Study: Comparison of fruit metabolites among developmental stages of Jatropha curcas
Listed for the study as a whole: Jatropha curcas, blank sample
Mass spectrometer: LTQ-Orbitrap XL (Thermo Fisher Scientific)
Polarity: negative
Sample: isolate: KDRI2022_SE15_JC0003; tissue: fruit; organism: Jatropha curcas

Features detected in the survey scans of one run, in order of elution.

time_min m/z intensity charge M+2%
45.79 723.551 7.5e4 - -
45.82 665.401 7.6e4 - -
45.88 375.293 1.3e5 - -
45.91 590.052 7.6e4 - -
45.97 775.547 5.5e5 - -
46.00 1449.790 3.1e5 - -
46.14 199.086 8.0e4 - -
46.14 577.133 7.1e4 - -
46.17 739.526 1.3e5 - -
46.17 499.131 9.7e4 - -
46.17 626.274 9.1e4 - -
46.20 323.171 3.4e5 - -
46.20 745.500 2.7e5 - -
46.20 277.165 1.5e5 - -
46.20 497.134 1.4e5 - -
46.20 293.211 8.0e4 - -
46.32 699.217 1.2e5 - -
46.38 423.250 8.3e4 - -
46.47 171.006 9.4e4 - -
46.49 431.207 1.1e5 - -
46.49 1207.773 9.3e4 1 -
46.52 1261.545 4.8e5 1 27
46.52 1295.672 2.1e5 1 -
46.52 1182.762 1.4e5 1 -
46.52 1045.614 1.0e5 1 -
46.55 651.188 5.5e5 1 58
46.55 1073.798 2.0e5 1 -
46.55 499.206 1.1e5 - -
46.58 1151.711 1.0e5 1 -
46.58 431.231 7.6e4 - -
46.58 1147.816 7.4e4 1 -
46.58 477.224 6.9e4 - -
46.61 611.282 1.7e5 - -
46.64 841.462 8.3e4 - -
46.66 297.152 1.5e5 - -
46.72 1181.758 2.1e5 - -
46.72 577.304 7.1e4 - -
46.81 169.014 2.6e5 - -
46.81 199.087 7.0e4 - -
46.96 746.503 1.2e5 - -
46.96 577.130 6.6e4 - -
46.99 594.961 1.2e5 - -
47.13 1135.654 1.2e5 - -
47.13 199.087 7.4e4 - -
47.25 1323.648 7.7e4 - -
47.25 721.490 6.6e4 - -
47.28 564.329 3.6e5 - -
47.28 699.205 1.2e5 - -
47.34 463.290 8.0e4 - -
47.43 1136.658 7.5e4 - -
47.43 199.085 7.0e4 - -
47.46 576.956 6.9e4 - -
47.49 375.293 7.0e4 - -
47.52 269.211 2.5e5 1 -
47.52 565.332 9.4e4 - -
47.55 436.254 1.1e5 - -
47.60 387.230 1.1e5 - -
47.63 592.048 6.8e4 - -
47.66 577.086 7.2e4 - -
47.87 435.250 5.1e5 - -
47.90 577.219 8.0e4 - -
47.96 963.499 1.5e5 - -
47.99 784.359 9.2e4 - -
47.99 199.087 7.2e4 - -
48.05 834.360 7.1e4 - -
48.11 463.290 7.7e4 - -
48.22 125.024 9.8e4 - -
48.28 1261.545 9.7e4 - -
48.31 1073.798 7.7e4 1 -
48.37 1181.758 6.8e4 1 -
48.52 698.213 5.2e5 - -
48.52 1050.290 1.3e5 - -
48.52 199.089 7.6e4 - -
48.61 719.192 2.2e5 - -
48.64 295.227 6.6e4 - -
48.72 715.220 7.9e4 - -
48.72 473.281 6.6e4 - -
48.75 866.298 1.2e5 - -
48.81 199.085 7.9e4 - -
48.93 311.168 4.4e5 1 -
48.93 953.746 6.7e4 1 -
49.14 444.921 6.9e4 - -
49.20 709.479 1.2e5 - -
49.20 892.314 7.3e4 - -
49.23 613.226 6.8e4 - -
49.31 713.510 9.5e4 - -
49.34 1049.287 2.8e5 - -
49.37 199.087 6.6e4 - -
49.40 199.085 7.6e4 - -
49.52 951.751 1.6e5 - -
49.52 279.163 1.2e5 - -
49.55 1139.498 6.8e4 - -
49.58 1025.770 8.3e4 1 -
49.61 867.291 1.1e5 - -
49.61 952.754 9.5e4 - -
49.61 753.579 7.9e4 - -
49.88 407.246 7.4e4 - -
49.91 1180.433 3.6e5 - -
49.91 865.295 2.9e5 - -
49.93 644.958 9.1e4 - -
49.93 725.437 7.0e4 - -
50.11 1348.120 7.7e4 - -
50.14 389.245 1.6e5 - -
50.20 199.084 7.0e4 - -
50.26 720.195 8.3e4 - -
50.29 1466.129 7.2e4 - -
50.32 222.956 6.2e5 1 -
50.32 1392.110 1.6e5 1 56
50.32 763.588 1.2e5 - -
50.32 625.271 1.1e5 - -
50.32 1362.064 8.5e4 - -
50.32 407.264 7.8e4 - -
50.32 1419.128 7.7e4 1 -
50.32 257.175 7.6e4 - -
50.35 453.270 2.7e5 1 -
50.35 678.396 2.1e5 1 -
50.35 350.097 2.1e5 - -
50.35 623.274 1.6e5 - -
50.35 756.372 1.4e5 1 -
50.35 752.414 9.3e4 1 -
50.35 477.324 9.0e4 - -
50.35 325.183 8.8e4 - -
50.35 939.563 7.1e4 - -
50.38 163.957 1.9e5 - -
50.38 449.311 1.8e5 - -
50.38 549.256 1.1e5 - -
50.38 551.252 8.1e4 - -
50.38 523.330 7.8e4 - -
50.38 765.554 7.2e4 1 -
50.38 439.934 7.2e4 - -
50.41 322.122 1.9e5 - -
50.41 199.086 7.8e4 - -
50.41 1467.132 6.8e4 1 -
50.44 439.282 2.5e5 - -
50.44 441.279 9.5e4 - -
50.44 1363.065 7.2e4 - -
50.47 513.301 1.3e5 1 51
50.50 1181.435 1.3e5 - -
50.50 1418.126 7.4e4 - -
50.62 199.088 7.9e4 - -
50.77 863.555 7.3e4 - -
51.04 577.113 6.7e4 - -
51.10 995.777 1.2e5 1 -
51.13 1058.481 7.9e4 1 -
51.19 489.245 6.7e4 - -
51.22 495.345 7.0e4 - -
51.28 753.579 1.2e5 - -
51.31 853.607 6.8e4 - -
51.40 755.378 1.2e5 - -
51.49 724.555 1.4e5 - -
51.49 723.422 7.5e4 - -
51.52 704.567 7.5e5 - -
51.52 1035.836 1.8e5 - -
51.55 311.168 2.1e5 1 -
51.55 939.564 7.9e4 - -
51.61 827.580 1.2e5 - -
51.64 826.588 1.5e5 - -
51.64 699.217 7.3e4 - -
51.67 753.562 7.3e5 - -
51.67 443.241 1.4e5 - -
51.67 866.299 1.0e5 - -
51.70 723.552 2.9e5 - -
51.70 865.548 1.3e5 - -
51.82 825.585 2.7e5 - -
51.82 1321.129 7.1e4 - -
51.88 755.571 7.6e4 - -
51.88 199.087 7.6e4 - -
51.88 1033.841 6.8e4 - -
51.94 705.569 3.1e5 - -
51.94 939.551 1.3e5 - -
52.04 199.090 6.8e4 - -
52.10 1036.839 1.2e5 - -
52.10 780.593 7.1e4 - -
52.13 885.551 8.8e4 - -
52.22 939.563 7.7e4 - -
52.25 641.554 7.6e4 - -
52.28 989.832 8.7e4 - -
52.28 706.573 7.6e4 - -
52.28 199.092 7.1e4 - -
52.34 397.225 3.6e5 1 -
52.37 681.552 1.4e5 - -
52.37 755.525 9.9e4 - -
52.37 573.322 8.9e4 - -
52.37 1320.126 8.5e4 - -
52.37 717.583 6.8e4 - -
52.52 828.584 8.2e4 - -
52.55 690.588 7.3e4 - -
52.55 886.553 6.7e4 - -
52.58 1284.150 8.6e4 - -
52.61 765.554 7.6e4 - -
52.61 1286.154 7.1e4 - -
52.64 754.566 3.9e5 - -
52.64 1358.168 1.6e5 - -
52.64 1360.172 1.2e5 - -
52.64 863.555 1.0e5 - -
52.70 697.293 7.6e4 1 -
52.73 199.094 7.4e4 - -
52.97 1140.720 9.0e4 - -
52.97 994.681 7.8e4 - -
53.10 717.584 7.1e4 - -
53.13 939.564 9.2e4 - -
53.19 441.251 1.0e5 - -
53.28 641.554 7.3e4 - -
53.31 927.285 8.0e4 - -
53.49 199.096 6.7e4 - -
53.61 1000.863 1.4e5 - -
53.67 323.189 7.3e4 - -
53.82 903.562 8.2e4 - -
53.91 1066.703 3.9e5 - -
53.94 1199.686 8.6e4 - -
53.94 1143.678 7.0e4 1 -
54.10 294.182 7.4e4 - -
54.16 199.100 7.3e4 - -
54.22 293.178 4.5e5 - -
54.28 990.833 7.4e4 - -
54.34 199.102 6.8e4 - -
54.43 1138.717 2.4e5 - -
54.49 1124.665 1.3e5 - -
54.64 1304.968 1.3e5 - -
54.67 1348.120 1.4e5 1 -
54.67 1037.815 7.1e4 1 -
54.67 377.272 6.9e4 - -
54.73 680.375 6.6e4 - -
54.76 1067.700 1.7e5 - -
54.76 199.106 7.1e4 - -
54.79 1433.190 6.7e4 - -
54.88 1181.435 1.1e5 - -
54.88 863.554 7.2e4 - -
54.91 989.831 1.5e5 - -
54.91 1422.139 7.5e4 - -
54.98 1069.659 1.2e5 - -
54.98 939.564 1.1e5 - -
55.04 1068.702 7.4e4 - -
55.07 577.062 7.2e4 - -
55.19 1142.675 8.8e4 - -
55.28 1125.668 1.0e5 - -
55.37 1110.857 7.0e4 - -
55.58 1285.152 1.1e5 1 -
55.61 779.560 2.2e5 - -
55.61 724.555 6.6e4 - -
55.64 821.561 1.3e5 - -
55.67 863.555 1.0e5 - -
55.70 1359.171 1.5e5 - -
55.73 199.107 7.7e4 - -
55.79 1303.966 2.3e5 - -
55.79 1068.657 1.4e5 - -
56.13 641.572 7.8e4 - -
56.34 1109.855 6.8e4 - -
56.37 1198.683 1.1e5 - -
56.37 939.562 9.6e4 - -
56.37 577.178 6.8e4 - -
56.43 1423.141 8.2e4 - -
56.46 1350.125 8.4e4 - -
56.46 115.921 7.3e4 - -
56.52 780.563 1.2e5 - -
56.58 999.860 1.8e5 - -
56.64 993.679 2.4e5 - -
56.67 1302.964 2.5e5 - -
56.67 1139.719 1.9e5 - -
56.70 829.543 1.2e5 - -
56.70 1012.576 8.8e4 - -
56.89 689.584 6.7e5 - -
56.89 755.562 1.9e5 - -
56.92 112.986 4.5e5 - -
